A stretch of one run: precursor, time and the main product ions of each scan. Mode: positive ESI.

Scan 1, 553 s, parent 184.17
MAIN PEAKS (>25%): m/z 166.0623 154.9939 141.9298 136.9853 123.9811
OTHER PEAKS (<25%): m/z 180.0622 169.1829 167.1306 155.9817 154.0876 152.0488 149.0541 142.9744 140.0968 138.8850 138.0282 126.0171 125.0786 123.1179 122.0984 111.1262 109.9580 102.0277 96.9506 95.9706 94.9897 86.0266 82.9294 80.9853 72.9418 66.9526

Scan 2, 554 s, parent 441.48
MAIN PEAKS (>25%): m/z 424.1609 423.1177
OTHER PEAKS (<25%): m/z 433.3224 432.3033 425.1065 422.3391 418.9683 414.1667 413.2349 412.1993 411.0666 410.0880 409.0777 406.0771 404.9928 398.2026 397.1829 396.2020 395.2261 389.1880 387.1027 383.0554 382.2324 381.0507 380.2208 379.0706 378.1337 364.2710 354.1603 353.0954 336.2180 334.2183 326.0633 312.2149 309.0075 229.0815

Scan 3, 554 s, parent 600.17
MAIN PEAKS (>25%): m/z 582.1965 581.3364
OTHER PEAKS (<25%): m/z 591.5718 590.6263 583.2042 569.0685 568.2275 564.9892 564.1830 563.0801 557.2514 556.2155 555.2231 554.2031 549.9570 547.1531 540.3138 539.2583 538.2899 536.3047 528.1376 526.0638 520.0298 517.2208 511.0822 486.4285 484.1430 477.1742 472.2495 467.3725 423.9762 414.3384 398.1216 368.9762 319.1584 262.0920

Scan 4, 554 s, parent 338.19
MAIN PEAKS (>25%): m/z 320.2005
OTHER PEAKS (<25%): m/z 329.3730 328.4048 321.0585 319.1353 318.2024 310.2303 308.1449 306.0759 302.9662 302.0644 296.1811 295.1954 294.1265 293.1010 292.1694 291.2157 284.2315 282.0334 279.1125 278.2882 276.1682 275.3239 274.3433 270.0481 268.1324 264.0138 258.1028 250.1140 248.1124 236.1080 231.1292 223.0777 218.1470 196.1172 160.9862

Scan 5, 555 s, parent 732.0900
MAIN PEAKS (>25%): m/z 714.2479 713.2242 670.2516
OTHER PEAKS (<25%): m/z 715.1869 711.1532 699.9138 698.8682 696.0747 695.1167 692.2219 688.3633 687.2177 685.4124 681.8168 679.2169 673.7245 658.1807 657.0141 653.0620 652.1692 650.5372 649.9478 643.3939 642.2917 617.2701 607.2301 598.4447 587.5280 585.3784 544.1923 535.3394 520.7245 510.0473 458.8600 443.1986 433.0450

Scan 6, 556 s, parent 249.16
MAIN PEAKS (>25%): m/z 231.0763
OTHER PEAKS (<25%): m/z 239.7284 232.0924 230.2643 226.2558 221.0909 219.1526 217.0172 213.0639 207.9264 207.0026 206.0974 205.1234 204.0351 203.1260 202.0022 193.2367 192.0935 189.9612 189.1559 188.2182 187.0215 179.0570 178.1708 176.0807 175.0146 165.1691 163.0091 162.0739 150.1367 149.0634 123.0477

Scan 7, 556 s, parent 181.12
MAIN PEAKS (>25%): m/z 163.0083
OTHER PEAKS (<25%): m/z 166.0829 164.0620 152.9980 152.0245 148.8094 145.0321 139.9395 138.9128 138.0294 136.8527 136.0500 135.0504 122.9607 122.0351 120.8548 111.0056 109.1337 106.9545 97.9541 96.9556 93.0951

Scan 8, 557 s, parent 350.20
MAIN PEAKS (>25%): m/z 332.2168 306.1266 220.1518
OTHER PEAKS (<25%): m/z 333.0766 331.2598 322.2808 320.2442 319.1342 318.1953 317.2545 315.0596 314.1907 307.1351 305.2382 304.1620 292.0709 291.1466 290.2196 289.2001 288.1693 286.2049 276.2046 275.2526 274.1900 263.0921 262.0403 260.0999 258.1321 250.8601 248.1618 236.2270 234.1737 233.0426 221.1542 192.2181 178.0968

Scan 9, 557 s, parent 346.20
MAIN PEAKS (>25%): m/z 329.0941 328.1571
OTHER PEAKS (<25%): m/z 337.0038 327.1667 318.2079 314.1806 311.0945 310.3182 309.8155 304.1006 303.1906 302.1653 301.0852 300.0773 288.1266 287.1628 286.0860 285.1706 284.2408 283.1022 274.2034 273.0533 272.1847 268.1819 260.1720 258.1805 256.1024 248.1450 247.1095 244.9731 244.1729 242.2782 221.0922 218.0857 214.1791 205.1505

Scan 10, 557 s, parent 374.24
MAIN PEAKS (>25%): m/z 357.1457 356.1832
OTHER PEAKS (<25%): m/z 365.6748 364.8685 355.3297 346.3384 344.3104 343.1063 342.0482 338.9838 338.1294 331.1725 330.2009 329.1941 328.1789 316.1754 315.1571 314.2149 313.1464 312.2101 311.0606 310.2171 302.3494 300.2373 287.9550 284.1425 282.2256 272.2279 271.1337 262.1430 259.1181 227.2613 217.0835 216.2528 171.1069 162.0730

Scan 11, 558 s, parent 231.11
MAIN PEAKS (>25%): m/z 216.0090 213.0851 186.9997
OTHER PEAKS (<25%): m/z 214.0619 203.0761 200.9695 200.1540 199.0243 198.1110 195.0361 189.0286 186.1350 185.1128 175.0986 172.9912 172.1584 171.0938 159.1068 156.9286 144.8795 130.0006

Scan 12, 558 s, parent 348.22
MAIN PEAKS (>25%): m/z 331.1559 330.1140
OTHER PEAKS (<25%): m/z 339.8077 338.9203 329.1983 320.3449 318.9445 317.2567 316.1521 313.1713 312.1664 306.2095 305.1227 304.1691 303.1014 302.1212 289.1165 288.1551 286.0988 284.1474 282.0822 276.2249 274.1975 272.2005 270.1590 262.1697 260.1790 258.1613 256.1334 248.0579 246.0502 241.9990 223.2450 216.0998 197.9992 176.1155

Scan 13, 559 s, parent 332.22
MAIN PEAKS (>25%): m/z 315.0406 314.1074
OTHER PEAKS (<25%): m/z 322.8832 317.1284 304.1744 300.0965 297.0893 296.2585 289.2754 288.1928 287.2145 286.1604 276.1750 274.2478 273.1280 272.1036 270.1411 268.9824 267.9485 260.2313 254.1600 247.1237 246.2550 245.2251 233.0501 232.1333 230.7866 228.1233 220.1908 219.0125 218.1279 215.0930 214.2238 204.0532 202.0679 175.0362

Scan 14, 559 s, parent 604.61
MAIN PEAKS (>25%): m/z 587.1086 586.1037
OTHER PEAKS (<25%): m/z 595.8690 595.0306 582.8427 582.1534 576.4767 574.2007 573.1068 569.3340 568.5942 567.9006 564.6797 561.1832 560.1072 559.0889 558.0526 551.8767 551.1424 550.0156 546.2919 544.3287 543.1200 542.4112 541.2093 539.9756 524.9775 524.0149 515.1927 503.9407 502.4092 486.0671 482.2257 471.0381 431.4268 426.3696

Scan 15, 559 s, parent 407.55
MAIN PEAKS (>25%): m/z 390.1737 389.0724
OTHER PEAKS (<25%): m/z 391.1620 380.1217 379.2585 376.2206 375.1692 372.1676 371.2070 364.1997 363.1971 362.2630 361.1511 354.2296 348.3051 347.7107 347.1767 346.0936 345.2105 344.1135 343.1164 339.1339 334.1591 327.2791 319.1520 317.2722 315.3620 305.0679 302.1222 299.1688 294.2210 290.1221 276.0823 275.2864 252.2655 203.0661

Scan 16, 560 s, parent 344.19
MAIN PEAKS (>25%): m/z 326.1386 148.0206
OTHER PEAKS (<25%): m/z 327.0463 325.3092 316.2598 312.1611 309.0492 308.1452 300.1543 299.1465 298.0919 285.0505 284.0895 282.1256 279.9623 243.0650 215.0768

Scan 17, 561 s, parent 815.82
MAIN PEAKS (>25%): m/z 798.0258 797.1286 771.2000
OTHER PEAKS (<25%): m/z 806.8603 806.3297 803.0058 798.9116 793.7057 788.9565 784.2657 783.1429 780.1965 779.1904 769.0829 762.2133 761.3492 754.7513 753.0344 750.9025 744.2518 734.9525 727.0585 725.4786 717.2998 713.0897 708.3622 649.1884 596.2518 566.9816 552.8341 537.6627 505.4738 489.1914 487.2932 378.6599 363.1104

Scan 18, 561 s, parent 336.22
MAIN PEAKS (>25%): m/z 318.1362
OTHER PEAKS (<25%): m/z 326.8534 319.0497 317.0912 308.0656 304.0765 303.2073 301.0659 300.1138 294.1538 293.0713 292.2249 291.2516 290.1707 282.0671 280.2643 278.2671 277.1155 276.2376 274.3228 272.1938 265.0357 264.0642 263.1021 261.9663 250.0718 249.2099 248.1539 246.0289 236.0637 235.2048 232.1663 222.0611 176.0875 166.1121 152.0812

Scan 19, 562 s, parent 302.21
MAIN PEAKS (>25%): m/z 302.2068 285.1045 284.1419
OTHER PEAKS (<25%): m/z 293.1913 287.1498 274.0855 272.2198 270.1586 267.3158 266.0546 260.0647 259.0886 258.0467 257.0260 256.1438 246.1309 244.0521 243.2028 242.1324 241.0152 233.0240 232.1270 230.9140 230.1155 227.9942 216.2033 214.2182 213.1958 188.1733 185.9203 175.1347 174.1472 171.0490 161.1160 150.1629 149.1309

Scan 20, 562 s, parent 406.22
MAIN PEAKS (>25%): m/z 388.0904
OTHER PEAKS (<25%): m/z 396.9686 389.0779 387.1656 383.9174 379.1797 378.1697 376.3172 374.9855 374.0731 371.0075 370.1100 364.3165 363.0860 362.2816 361.2239 360.2183 359.0706 356.9805 347.1733 346.2545 345.1576 344.1690 332.3385 330.1831 328.2329 318.3533 300.3230 293.1295 286.2834 281.1165 272.3295 262.2638 254.1575 250.2259 246.1033

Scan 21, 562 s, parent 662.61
MAIN PEAKS (>25%): m/z 645.0814 644.1608
OTHER PEAKS (<25%): m/z 653.7661 646.1055 639.7864 631.2523 630.4091 627.0082 626.1942 625.5875 624.7981 619.1588 618.1203 617.0807 616.1396 612.4470 608.9643 607.9977 602.1599 601.1212 600.2182 598.2462 595.0367 583.6747 583.1122 582.2493 580.5886 576.1833 547.1993 535.4103 534.2750 529.1008 528.2964 499.3289 484.8737 446.9858

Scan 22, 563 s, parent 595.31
MAIN PEAKS (>25%): m/z 578.2214 577.1690
OTHER PEAKS (<25%): m/z 586.8770 585.5928 579.2657 576.2755 573.7736 572.4829 568.2064 567.1842 564.3041 563.1979 560.4163 559.0684 552.2132 551.1628 550.1635 549.2619 542.4294 540.8224 535.9753 535.2802 534.1787 533.2711 532.0531 531.2935 529.3832 524.1837 523.3555 515.2012 509.2792 507.2202 496.1944 474.2032 449.3164 437.0349

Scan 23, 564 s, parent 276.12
MAIN PEAKS (>25%): m/z 258.0417 230.0816
OTHER PEAKS (<25%): m/z 261.1570 259.0781 257.1043 255.8506 248.0497 247.2517 246.0446 243.9469 240.9697 234.2089 233.1232 232.0841 231.1876 229.2409 220.1876 219.1986 218.2111 217.1917 216.1694 215.0539 205.1185 204.1784 202.0714 201.0722 193.0616 190.0450 188.0844 179.9942 176.2116 175.2243 173.2231 160.1668 159.0352 148.0159

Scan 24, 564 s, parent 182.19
MAIN PEAKS (>25%): m/z 99.9289
OTHER PEAKS (<25%): m/z 164.9465 163.9706 154.0549 140.9092 140.0272 138.0772 136.0772 83.0450

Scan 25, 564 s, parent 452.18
MAIN PEAKS (>25%): m/z 435.0976 434.0940 433.1855 416.1902 408.2059 390.1569
OTHER PEAKS (<25%): m/z 452.1845 442.9989 422.1750 420.1247 417.0904 415.2282 409.2547 407.2165 406.1365 405.2047 398.1973 392.2155 391.0900 389.1842 388.1860 372.3390 371.2150 366.3578 346.1714 333.3348 332.1754 303.1609 286.1927 258.1523 245.0318 231.0945 230.1415 218.0739 203.0687 174.0323

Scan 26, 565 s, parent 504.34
MAIN PEAKS (>25%): m/z 487.1729 486.1035 459.2213
OTHER PEAKS (<25%): m/z 495.5431 488.1834 481.7127 476.8456 476.0916 472.2186 469.0309 468.1933 461.1324 460.3054 458.1591 451.1689 450.2852 446.0674 444.1394 443.4076 442.8651 442.1281 441.1564 440.1436 432.1055 426.5185 424.2914 416.0673 415.2057 377.4433 371.2723 363.1159 353.0552 327.3318 308.7083 265.0151 177.0612

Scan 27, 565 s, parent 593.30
MAIN PEAKS (>25%): m/z 576.2817 575.2303 398.2145 217.1537
OTHER PEAKS (<25%): m/z 583.9070 577.4934 574.4192 564.4702 561.0179 558.0103 557.1010 556.2659 550.1384 549.1331 548.2617 547.2110 540.2875 533.2607 532.3456 531.2328 530.2957 528.7130 522.4111 521.2534 512.7191 472.2515 471.1854 466.2487 412.2258 291.0947 289.1465 277.1135 276.1419 231.0927 218.0504 201.0462

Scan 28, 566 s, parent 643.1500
MAIN PEAKS (>25%): m/z 625.1982 624.3094
OTHER PEAKS (<25%): m/z 634.3601 633.7000 626.0965 621.9929 621.3763 619.3859 613.0673 612.3192 611.0908 607.9516 607.1649 606.3322 600.1704 599.1690 598.1904 596.9478 590.1949 589.2094 584.3762 582.9631 581.1827 580.1414 579.2778 570.3935 563.4025 560.8627 542.0804 516.4044 511.3528 509.6953 507.1783 413.5024 400.1017 294.1135

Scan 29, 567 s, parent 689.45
MAIN PEAKS (>25%): m/z 672.2587 671.0616
OTHER PEAKS (<25%): m/z 680.6564 679.7371 677.3104 671.6108 668.3777 666.7298 657.4909 656.9083 654.2523 653.3044 646.0384 645.2332 644.2037 643.5294 642.9357 639.0991 635.9618 635.4149 631.3090 627.2247 626.6809 609.2477 595.3125 592.0815 590.1498 589.2621 585.3282 573.3631 559.4103 531.3874 527.1440 513.2933 462.4570 451.0739

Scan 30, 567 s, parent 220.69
MAIN PEAKS (>25%): m/z 202.9852 201.9956 193.0393
OTHER PEAKS (<25%): m/z 211.2553 206.7998 205.0710 203.9382 192.0391 190.0847 188.9719 188.1198 185.1242 179.0670 178.1392 177.0210 176.0859 175.0673 174.2117 170.9230 165.1371 164.0826 163.1416 162.0355 161.0508 159.8197 151.0015 150.0138 149.0802 147.9388 147.1248 145.0217 140.1792 125.0160 120.1132 110.9103 105.0656

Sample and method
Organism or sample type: Ircinia campana
Instrument: 7T LTQ FT Ultra, Thermo Fisher Scientific
Method: reverse phase LC, positive ESI, FT-ICR
Treatment: inhalant reef water
Setting: near-shore hard bottom reef
Material: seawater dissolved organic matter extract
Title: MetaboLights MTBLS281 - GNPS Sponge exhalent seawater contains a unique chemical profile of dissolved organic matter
